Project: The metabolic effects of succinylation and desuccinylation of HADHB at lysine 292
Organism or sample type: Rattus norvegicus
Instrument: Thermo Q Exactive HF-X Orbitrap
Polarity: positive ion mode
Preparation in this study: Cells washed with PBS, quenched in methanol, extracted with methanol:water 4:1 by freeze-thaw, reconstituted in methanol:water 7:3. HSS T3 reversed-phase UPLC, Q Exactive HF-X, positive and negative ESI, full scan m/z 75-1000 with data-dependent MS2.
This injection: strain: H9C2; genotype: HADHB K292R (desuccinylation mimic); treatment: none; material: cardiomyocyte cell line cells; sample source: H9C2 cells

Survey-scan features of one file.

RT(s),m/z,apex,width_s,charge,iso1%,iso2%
125,187.0952,9.1e5,13,-,-,-
125,80.9485,8.8e5,26,-,-,-
125,389.7321,8.0e5,4,-,-,-
125,354.5362,2.2e6,5,3,59,-
125,260.1572,2.0e6,4,-,-,-
125,407.2275,1.5e6,5,-,-,-
125,186.4674,1.5e6,5,-,-,-
125,186.1365,1.2e6,5,-,-,-
125,444.5813,8.6e5,4,-,-,-
125,255.1710,8.1e5,6,-,-,-
125,224.0917,8.1e5,19,-,-,-
126,391.2321,5.3e6,4,2,43,-
126,336.5135,2.1e6,5,-,-,-
126,349.1827,1.8e6,4,3,63,-
126,425.9997,1.5e6,5,-,-,-
126,316.8351,8.7e5,5,-,-,-
126,81.0535,8.7e5,11,-,-,-
127,539.2917,3.3e6,4,3,86,-
127,203.1392,3.2e6,9,-,-,-
127,279.1961,2.0e6,6,-,-,-
127,218.9847,1.3e6,25,-,-,-
127,205.0092,9.9e5,26,-,-,-
127,516.2275,9.6e5,3,-,-,-
127,274.0918,9.0e5,4,-,-,-
127,568.9559,8.8e5,7,-,-,-
128,716.3067,6.3e6,6,1,39,-
128,504.2646,1.8e6,6,2,61,-
128,314.8462,9.0e5,4,-,-,-
128,291.2524,8.9e5,24,-,-,-
128,300.6713,2.5e6,6,-,-,-
128,258.6634,2.3e6,4,-,-,-
128,197.4601,2.1e6,4,3,36,-
128,426.2502,2.0e6,5,-,-,-
128,111.0920,1.1e6,27,-,-,-
128,290.6689,9.5e5,3,-,-,-
129,265.1707,8.2e6,4,2,28,-
129,392.1481,2.7e6,8,-,-,-
129,419.7419,2.2e6,5,-,-,-
129,97.0766,8.8e5,3,-,-,-
130,275.8566,2.2e6,4,-,-,-
130,223.0212,1.7e6,6,-,-,-
130,154.1226,1.5e6,7,-,-,-
130,419.3159,1.2e6,26,-,-,-
130,144.0239,1.1e6,25,-,-,-
130,123.0406,1.0e6,23,-,-,-
130,196.0170,9.3e5,10,-,-,-
130,217.1801,8.7e5,23,-,-,-
130,177.0773,8.0e5,4,-,-,-
130,251.0471,7.8e5,23,-,-,-
131,233.6363,2.8e6,7,-,-,-
131,206.0404,1.2e6,77,-,-,-
131,229.1551,3.9e6,13,-,-,-
131,146.0913,2.7e6,8,-,-,-
131,95.0799,1.4e6,7,-,-,-
131,248.0842,1.1e6,6,-,-,-
132,137.1127,7.6e6,7,-,-,-
132,147.0989,7.5e6,7,-,-,-
132,149.1124,7.2e6,7,-,-,-
132,173.0790,6.5e6,9,-,-,-
132,121.0839,5.4e6,7,-,-,-
132,270.1355,4.5e6,5,2,24,-
132,111.0444,3.9e6,8,-,-,-
132,134.0906,3.8e6,6,-,-,-
132,128.1434,3.6e6,74,-,-,-
132,254.0918,2.8e6,10,-,-,-
132,169.1336,2.7e6,8,-,-,-
132,467.2716,2.1e6,7,-,-,-
132,231.1040,2.0e6,5,-,-,-
132,429.2387,1.4e6,12,-,-,-
132,102.0517,1.3e6,4,-,-,-
132,105.1108,1.3e6,34,-,-,-
132,171.1006,1.2e6,28,-,-,-
133,136.1062,9.2e6,7,-,-,-
133,149.0786,8.0e6,7,-,-,-
133,123.0968,6.8e6,6,-,-,-
133,419.2496,6.6e6,5,1,26,-
133,174.0848,6.0e6,7,-,-,-
133,145.0843,4.4e6,7,-,-,-
133,291.1670,3.2e6,3,-,-,-
133,190.0836,3.1e6,9,-,-,-
133,162.1106,1.5e6,7,-,-,-
133,94.0736,1.4e6,8,-,-,-
133,120.0765,1.4e6,15,-,-,-
133,324.0696,1.3e6,5,-,-,-
133,169.9773,1.2e6,17,-,-,-
134,376.5511,4.8e6,4,3,71,-
134,350.7047,4.6e6,5,-,-,-
134,133.0843,3.0e6,6,-,-,-
134,350.9551,2.3e6,6,-,-,-
134,208.1163,2.3e6,7,-,-,-
134,118.0733,2.0e6,7,-,-,-
134,610.1863,1.6e6,58,-,-,-
134,98.9808,1.4e6,4,-,-,-
134,221.0922,1.2e6,7,-,-,-
134,152.1282,1.2e6,4,-,-,-
134,187.0644,1.1e6,11,-,-,-
134,124.0759,9.7e5,9,-,-,-
134,157.0837,8.1e6,7,-,-,-
134,81.5211,5.8e6,283,-,-,-
134,130.0650,5.1e6,9,-,-,-
